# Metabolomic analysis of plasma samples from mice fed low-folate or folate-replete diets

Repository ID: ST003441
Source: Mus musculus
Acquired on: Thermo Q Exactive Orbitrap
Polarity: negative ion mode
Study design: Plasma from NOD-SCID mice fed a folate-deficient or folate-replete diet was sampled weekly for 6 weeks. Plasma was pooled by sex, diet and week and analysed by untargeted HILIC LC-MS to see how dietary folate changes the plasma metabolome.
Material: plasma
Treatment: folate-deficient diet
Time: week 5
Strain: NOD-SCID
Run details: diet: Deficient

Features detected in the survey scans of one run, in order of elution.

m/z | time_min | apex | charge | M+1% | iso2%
189.078 | 3.10 | 3.7e4 | - | - | -
185.057 | 3.12 | 4.0e4 | - | - | -
823.586 | 3.12 | 3.7e4 | - | - | -
138.020 | 3.14 | 3.9e5 | 1 | 7 | -
263.060 | 3.14 | 2.0e5 | 1 | 15 | -
246.008 | 3.14 | 7.0e4 | - | - | -
218.094 | 3.14 | 5.5e4 | - | - | -
265.120 | 3.14 | 5.1e4 | - | - | -
283.156 | 3.14 | 3.7e4 | - | - | -
152.072 | 3.14 | 3.6e4 | - | - | -
321.148 | 3.16 | 2.6e5 | 1 | 15 | -
124.041 | 3.16 | 8.1e4 | - | - | -
146.062 | 3.18 | 7.9e4 | - | - | -
419.060 | 3.18 | 5.0e4 | - | - | -
174.078 | 3.18 | 3.9e4 | - | - | -
151.052 | 3.20 | 2.3e5 | - | - | -
169.051 | 3.20 | 5.8e4 | - | - | -
234.081 | 3.20 | 5.1e4 | - | - | -
218.046 | 3.22 | 1.5e5 | - | - | -
136.864 | 3.22 | 1.5e5 | - | - | -
156.046 | 3.22 | 1.2e5 | - | - | -
186.114 | 3.24 | 4.9e5 | 1 | 11 | -
134.865 | 3.24 | 3.4e5 | - | - | -
632.330 | 3.24 | 3.4e5 | 1 | 30 | -
227.104 | 3.24 | 7.3e4 | - | - | -
225.796 | 3.24 | 6.5e4 | - | - | -
261.056 | 3.24 | 5.0e4 | - | - | -
259.046 | 3.26 | 1.3e5 | - | - | -
188.072 | 3.26 | 1.3e5 | - | - | -
195.034 | 3.26 | 5.2e4 | - | - | -
294.766 | 3.26 | 4.1e4 | - | - | -
203.870 | 3.26 | 4.0e4 | - | - | -
107.934 | 3.28 | 1.4e5 | - | - | -
205.868 | 3.28 | 4.0e4 | - | - | -
105.936 | 3.30 | 2.3e5 | - | - | -
122.968 | 3.30 | 3.6e4 | - | - | -
292.768 | 3.30 | 3.5e4 | - | - | -
367.162 | 3.30 | 3.5e4 | - | - | -
99.009 | 3.32 | 2.5e5 | - | - | -
131.035 | 3.32 | 9.1e4 | - | - | -
